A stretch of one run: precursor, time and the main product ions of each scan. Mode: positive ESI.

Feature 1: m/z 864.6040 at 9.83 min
mid-size peaks (5 to 25%): m/z 226.9528; 255.2364; 337.1067; 352.8940; 362.9294; 699.1432; 842.2613; 842.5744; 842.9105; 860.2487; 860.9251; 861.2462; 861.9651; 862.6340
big peaks (over 25%): m/z 841.9146; 860.5781; 861.5982; 864.6002

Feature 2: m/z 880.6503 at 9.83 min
mid-size peaks (5 to 25%): m/z 216.9161; 226.9536; 252.8862; 355.1276; 430.9188; 505.8593; 608.8898; 727.5126; 843.5592; 844.0600; 850.1071; 860.5872; 861.2682; 877.5875; 877.6818; 878.5988; 879.1145
big peaks (over 25%): m/z 880.6472

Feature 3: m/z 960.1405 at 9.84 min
small peaks (up to 5%): m/z 87.0424; 226.9526; 362.9246; 619.4109; 930.6175; 936.6426; 937.6284; 938.1448; 956.9885; 957.2962; 958.0170; 958.3381; 958.5077
mid-size peaks (5 to 25%): m/z 937.1363; 957.1566; 957.6683; 958.1672
big peaks (over 25%): m/z 960.1397

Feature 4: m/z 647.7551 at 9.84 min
small peaks (up to 5%): m/z 87.0473; 99.0798; 211.0893; 248.1601; 317.1630; 338.1159; 380.2474; 389.2459; 621.4129; 644.4738; 645.4922
mid-size peaks (5 to 25%): m/z 81.0319; 157.1229; 200.1289; 438.7860; 646.1047
big peaks (over 25%): m/z 337.1034; 647.7563

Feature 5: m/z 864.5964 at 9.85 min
mid-size peaks (5 to 25%): m/z 158.9634; 362.9198; 505.3486; 794.6111; 841.5969; 844.0842; 845.2395; 860.2303; 860.5972; 860.7217; 861.1123; 862.1309
big peaks (over 25%): m/z 841.9200; 842.2393; 860.9138; 861.2565; 861.5939; 864.5974

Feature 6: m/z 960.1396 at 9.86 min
small peaks (up to 5%): m/z 87.0432; 226.9505; 362.9198; 907.6279; 908.6252; 913.6321; 931.1209; 937.6329; 938.1162; 957.1569; 957.9921; 958.0907; 958.3231
mid-size peaks (5 to 25%): m/z 936.6326; 937.1392; 957.6566; 958.1763
big peaks (over 25%): m/z 960.1410

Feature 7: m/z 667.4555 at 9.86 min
mid-size peaks (5 to 25%): m/z 81.0307; 158.9614; 175.1329; 296.9944; 311.2898; 362.9226; 387.2395; 430.9114; 647.4304; 647.7567; 648.7747; 649.1098; 665.5121; 665.9453
big peaks (over 25%): m/z 226.9498; 648.1064; 648.4399; 667.4567

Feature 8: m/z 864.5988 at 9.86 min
mid-size peaks (5 to 25%): m/z 90.9798; 158.9632; 216.9275; 226.9512; 337.1060; 561.3545; 842.2502; 842.5792; 860.2463; 861.5925; 861.9204; 862.5983
big peaks (over 25%): m/z 841.5826; 841.9132; 860.5788; 860.9122; 861.2604; 864.5961

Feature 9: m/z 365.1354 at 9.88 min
small peaks (up to 5%): m/z 91.0983; 158.1690; 162.9757; 184.8864; 226.2184; 227.9564; 243.1046; 293.1336; 309.0881; 362.0428; 363.2448
mid-size peaks (5 to 25%): m/z 90.9770; 158.9620; 226.9522
big peaks (over 25%): m/z 365.1355

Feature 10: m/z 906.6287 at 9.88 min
mid-size peaks (5 to 25%): m/z 216.9215; 362.9339; 498.9100; 566.8864; 770.8563; 860.5907; 879.6121; 880.9584; 902.7224; 903.1019; 903.1255; 903.6169
big peaks (over 25%): m/z 158.9627; 226.9529; 838.6345; 839.6350; 902.1074; 902.6072

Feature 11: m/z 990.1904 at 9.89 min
mid-size peaks (5 to 25%): m/z 449.2355; 674.5063; 880.1065; 923.7570; 937.1206; 960.6473; 960.6879; 961.1408; 965.6740; 986.6773; 987.2098; 987.6901; 988.5707
big peaks (over 25%): m/z 226.9499; 959.6484; 960.1406; 988.6752; 990.1866

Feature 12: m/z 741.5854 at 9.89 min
mid-size peaks (5 to 25%): m/z 90.9739; 226.9493; 244.9674; 337.1002; 699.4854; 700.4971; 715.4824; 716.6564; 737.5068; 738.5175; 738.7599; 738.9946; 739.2651; 739.3962; 739.4827; 739.5284; 739.6110
big peaks (over 25%): m/z 741.5862

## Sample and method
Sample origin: Homo sapiens
Instrument: maXis
Sample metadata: material: feces
Study: Danone fermentation study
